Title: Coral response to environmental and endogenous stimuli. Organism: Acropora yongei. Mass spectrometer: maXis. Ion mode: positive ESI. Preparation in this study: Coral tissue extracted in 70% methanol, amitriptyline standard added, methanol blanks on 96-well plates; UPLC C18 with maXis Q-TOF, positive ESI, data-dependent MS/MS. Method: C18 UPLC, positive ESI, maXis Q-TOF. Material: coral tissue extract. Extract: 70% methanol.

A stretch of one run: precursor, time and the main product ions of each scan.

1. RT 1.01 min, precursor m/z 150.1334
Product m/z	intensity
45.9392	140
93.0663	95
107.0735	97
108.0808	101
109.1054	107
115.0549	126
118.9837	79
119.0901	118
120.0796	323
121.0791	126
134.0968	740
135.1034	1000
135.1388	34
136.0565	83
136.1054	162
142.0926	63

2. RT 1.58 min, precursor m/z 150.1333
Product m/z	intensity
93.0722	61
106.0659	168
107.0716	51
116.9350	73
118.0618	80
119.0751	56
120.0815	219
133.0832	64
134.0959	283
134.9447	50
135.1028	1000
135.1562	55
135.8339	42
135.9569	65
136.1069	221
148.1073	59

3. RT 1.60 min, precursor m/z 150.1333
Product m/z	intensity
91.0537	108
93.0698	84
103.0530	103
107.0741	114
108.0805	95
116.9304	190
116.9820	134
117.9289	95
120.0807	293
122.0886	106
123.1022	84
133.0831	86
134.0966	722
134.9361	62
135.0249	103
135.1031	1000
136.1101	145
148.1071	92

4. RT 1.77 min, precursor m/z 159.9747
Product m/z	intensity
89.0369	138
89.9520	177
91.0520	199
115.0517	498
117.0687	582
118.0621	132
122.9479	280
126.9656	167
127.0508	232
129.0551	164
140.9565	190
142.0621	180
143.0739	521
144.0786	1000
145.0879	151
152.9492	177
155.0568	125
156.0587	138

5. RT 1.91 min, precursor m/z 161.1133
Product m/z	intensity
88.9505	161
91.0499	144
101.9497	273
115.0532	1000
116.0562	261
117.0568	417
117.0714	302
118.0760	152
122.9478	185
134.0561	173
134.9424	147
138.9562	179
142.0690	176
142.9838	150
143.0723	815
144.0797	648
145.0630	199
155.0601	255

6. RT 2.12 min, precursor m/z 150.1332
Product m/z	intensity
57.9725	38
108.0809	88
111.0137	45
116.0518	133
116.9304	67
117.0568	75
120.0778	359
121.0854	76
122.0886	78
134.0952	315
134.8267	51
135.1038	1000
136.1070	205
136.8330	33
138.0907	35
138.9503	64
139.1779	43

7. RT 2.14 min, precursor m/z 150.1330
Product m/z	intensity
93.0663	79
105.0567	117
106.0606	54
106.0832	119
107.0725	94
116.9303	93
118.0672	72
120.0782	201
132.0747	94
133.0899	82
134.0651	87
134.0950	428
135.0301	86
135.1043	1000
136.0728	38
136.1060	129
137.1125	93
137.1376	61

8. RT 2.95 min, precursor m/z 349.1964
Product m/z	intensity
98.0622	838
128.0509	730
129.1034	852
130.0676	689
136.0753	703
148.9854	784
158.0238	811
179.1054	892
194.0786	703
232.1734	676
238.0843	838
238.1611	811
239.1479	986
253.0869	676
268.1632	1000
292.9171	852
293.1385	743
304.1886	730

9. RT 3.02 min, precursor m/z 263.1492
Product m/z	intensity
97.0637	171
103.0544	368
105.0693	247
115.0339	197
116.9286	191
120.0798	1000
121.0838	168
129.1055	171
143.9925	194
159.0565	171
169.0734	181
170.9209	191
183.9833	191
218.9374	171
224.8336	237
232.9629	224
236.0379	217
236.9468	191

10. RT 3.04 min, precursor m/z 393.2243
Product m/z	intensity
116.0756	379
121.1012	323
129.1009	1000
130.1063	550
137.0335	308
178.0046	394
186.0946	303
188.1036	379
224.1207	394
261.0447	328
266.1206	303
278.8695	308
302.1596	338
326.0750	338
329.1801	308
351.6711	343
366.1254	333
371.3072	338

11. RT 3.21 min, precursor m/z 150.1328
Product m/z	intensity
91.0513	93
93.0704	59
94.0695	45
97.9894	52
105.0733	73
106.0671	50
107.0699	49
118.9254	56
119.0742	43
120.0804	176
120.1033	46
121.0842	56
122.0185	45
132.0770	66
134.0968	582
135.1028	1000
136.1075	79
148.1075	48

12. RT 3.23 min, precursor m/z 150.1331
Product m/z	intensity
51.0619	60
91.0539	42
94.0734	38
105.0528	60
106.0630	96
107.0722	59
108.0795	49
115.0535	54
117.0727	37
118.0646	89
118.8451	63
120.0803	189
121.0837	109
134.0960	562
135.1035	1000
136.1075	81
136.1106	113
139.0867	48

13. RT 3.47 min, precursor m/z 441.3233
Product m/z	intensity
116.0689	488
117.0713	70
129.0994	69
137.0171	53
157.1679	63
181.0951	51
185.1645	1000
186.1689	128
199.1745	74
213.1592	821
214.1597	61
215.1636	56
228.1776	81
229.1508	192
230.1585	70
247.1152	53
261.9907	50
318.1314	48

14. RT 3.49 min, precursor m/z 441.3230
Product m/z	intensity
116.0006	115
116.0688	862
138.0629	107
139.0703	111
157.1671	111
175.0353	119
185.1651	908
186.1667	403
199.1042	126
213.1585	1000
214.1654	306
229.1527	426
253.2345	122
257.1815	111
297.1081	111
323.8617	138
336.9673	111
355.1727	107

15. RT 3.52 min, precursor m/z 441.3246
Product m/z	intensity
116.0712	257
136.0756	174
185.1646	1000
197.0206	158
213.1595	324
229.1533	332
230.1617	215
263.0522	158
296.0049	150
324.1880	158
329.9068	187
331.9486	148
346.9553	171
381.1860	251
393.2236	155
397.1363	145
423.6980	171
439.1911	168

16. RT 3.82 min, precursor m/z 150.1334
Product m/z	intensity
106.0645	88
107.0675	31
115.0551	33
116.0649	32
117.0683	33
120.0798	219
121.0834	68
122.0975	37
133.0914	32
134.0951	605
135.1037	1000
136.1066	132
137.1141	42
138.0885	35

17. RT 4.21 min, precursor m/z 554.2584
Product m/z	intensity
110.0661	152
111.0412	152
123.0849	226
131.9791	163
155.0832	163
175.0670	185
207.8704	158
231.1663	171
277.1794	1000
301.0904	158
327.0931	155
351.1753	155
351.2164	418
413.8706	168
419.0854	177
464.9398	196
474.9617	177
502.8040	182

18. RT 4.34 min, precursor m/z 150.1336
Product m/z	intensity
91.0500	32
93.0679	39
104.0486	37
106.0624	31
107.0746	38
115.0538	31
118.0631	44
120.0792	109
121.0836	40
127.9699	39
133.0947	30
134.0956	707
135.1031	1000
136.1073	118
137.1197	33
143.0600	32

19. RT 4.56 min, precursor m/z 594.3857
Product m/z	intensity
104.1061	1000
132.1010	206
141.0512	125
178.1075	159
192.0272	148
197.0752	146
213.1486	136
223.0972	132
235.0665	132
457.8311	139
479.1870	127
522.3080	169
558.3403	291
559.3530	129
560.3430	139
576.3510	954
577.3568	665
578.3475	173

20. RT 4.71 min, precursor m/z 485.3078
Product m/z	intensity
227.0710	113
291.1285	131
307.1428	112
319.2427	182
330.9084	110
337.2517	220
412.2830	1000
413.2883	333
414.2956	184
416.1895	107
430.2946	562
431.2992	131
448.3048	190
467.3237	108
474.2533	190
482.2770	120
483.2611	218
483.2783	172

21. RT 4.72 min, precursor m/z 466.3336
Product m/z	intensity
156.0638	173
158.0809	407
159.1161	230
185.1314	182
199.1468	211
201.1655	146
209.1308	410
211.1467	153
213.1643	209
227.1426	395
227.1778	167
304.1905	150
319.2424	620
337.2516	1000
338.2568	256
412.2849	873
413.2889	421
414.2986	144

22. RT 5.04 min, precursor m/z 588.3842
Product m/z	intensity
104.1025	54
124.9989	60
133.0995	53
141.0819	56
145.1027	54
176.9760	53
179.0365	58
183.8888	54
184.0727	1000
185.0769	55
239.1607	57
310.0483	56
322.1665	54
359.2734	61
405.2964	103
406.3011	75
418.2915	148
467.8324	68

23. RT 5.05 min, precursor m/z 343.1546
Product m/z	intensity
95.0846	170
99.0839	180
101.0609	145
109.0683	170
126.0949	160
136.0430	173
149.0245	148
170.9964	150
179.1111	135
191.0495	170
240.2310	1000
241.2331	328
243.2498	155
244.0419	143
267.1120	145
269.1585	140
284.2965	138
306.1046	163

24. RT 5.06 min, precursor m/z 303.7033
Product m/z	intensity
104.1064	81
109.0653	68
113.0573	66
123.1158	86
124.9997	126
155.0361	65
157.0250	66
179.1445	70
184.0733	1000
184.1155	71
185.0746	153
189.0466	76
189.1596	98
251.1998	94
260.9260	72
279.0493	69
293.2063	151
302.1619	67

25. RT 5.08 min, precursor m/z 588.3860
Product m/z	intensity
115.0894	68
157.1197	65
177.1614	76
184.0728	1000
185.0799	65
186.0758	72
193.0840	89
212.1097	67
231.1802	93
363.2451	70
376.1707	82
387.2870	73
405.2830	120
406.3108	70
432.9940	75
444.8347	66
503.2796	115
559.7984	65

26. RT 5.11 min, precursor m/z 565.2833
Product m/z	intensity
133.1043	196
156.9454	173
175.1542	182
215.1555	207
228.0894	179
233.1121	168
234.1768	179
357.1133	168
395.8726	168
411.1511	182
437.0125	196
438.1866	168
439.1581	1000
440.1578	506
441.9899	188
456.8061	170
515.9380	202
526.8121	199

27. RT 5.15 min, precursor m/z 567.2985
Product m/z	intensity
123.0416	189
149.1022	227
295.1562	205
307.1535	297
308.1624	265
335.1579	218
374.9057	221
381.1237	208
407.2495	186
410.8801	202
415.1673	214
429.1624	249
439.1581	1000
440.1594	429
441.1761	896
442.1741	328
481.2061	230
564.3326	202

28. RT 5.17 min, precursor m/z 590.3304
Product m/z	intensity
104.1350	55
124.9978	88
126.0078	62
147.1114	56
158.9737	65
184.0736	1000
184.1086	70
185.0753	113
264.1087	58
331.2585	99
332.2569	76
359.2872	56
364.1485	59
405.2998	422
405.3484	91
406.3020	120
407.3199	58
486.2574	56

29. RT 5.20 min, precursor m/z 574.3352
Product m/z	intensity
144.0807	105
166.0617	116
175.1169	109
181.1194	118
184.0733	1000
186.0675	107
204.0432	137
213.1107	99
239.0897	105
345.1483	110
352.7357	107
353.1956	99
384.1131	126
407.8559	141
464.8280	124
488.2381	124
508.9450	107
532.7750	122

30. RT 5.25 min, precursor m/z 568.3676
Product m/z	intensity
104.1097	65
119.0472	48
132.1002	320
180.1087	56
297.1635	51
308.0614	55
319.1768	50
321.1674	52
331.1082	48
416.8320	54
442.2428	1000
443.2488	388
444.2474	167
495.2143	50
502.2782	55
544.1129	48
554.3596	51
560.7552	51
